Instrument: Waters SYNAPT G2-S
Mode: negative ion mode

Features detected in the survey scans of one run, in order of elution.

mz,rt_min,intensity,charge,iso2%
889.8977,8.02,6.1e2,-,-
808.4330,8.02,3.5e2,-,-
889.4821,8.02,2.9e2,-,-
182.9549,8.02,2.7e2,-,-
1062.1253,8.02,2.7e2,-,-
822.8435,8.02,2.2e2,-,-
146.9228,8.02,2.2e2,-,-
1062.4573,8.02,2.1e2,-,-
781.8324,8.02,1.8e2,-,-
1049.1393,8.03,6.6e2,3,-
1056.4716,8.03,3.5e2,3,-
1049.8120,8.04,6.4e2,-,-
1078.5631,8.04,4.6e2,-,-
889.9081,8.04,4.3e2,1,-
418.2105,8.04,3.3e2,-,-
466.8532,8.04,3.1e2,-,-
836.2814,8.04,2.5e2,-,-
878.9278,8.04,2.0e2,-,-
452.9211,8.04,5.3e2,-,-
254.9258,8.04,5.2e2,-,-
1036.1552,8.04,4.7e2,-,-
320.1162,8.04,4.3e2,-,-
867.9329,8.04,3.4e2,-,-
1043.4860,8.04,2.7e2,-,-
1054.7969,8.04,2.6e2,-,-
1060.4574,8.04,1.8e2,-,-
218.9818,8.04,4.6e2,-,-
513.0649,8.04,2.9e2,-,-
896.0899,8.04,2.1e2,-,-
296.6165,8.05,4.1e2,-,-
164.9274,8.05,3.2e2,-,-
911.3838,8.05,2.6e2,-,-
196.9035,8.05,2.2e2,-,-
184.9501,8.05,2.2e2,-,-
175.0967,8.05,1.9e2,-,-
534.8404,8.05,2.7e2,-,-
535.0506,8.05,2.6e2,-,-
207.1500,8.05,2.4e2,-,-
290.9475,8.05,2.1e2,-,-
889.3963,8.08,6.0e2,-,-
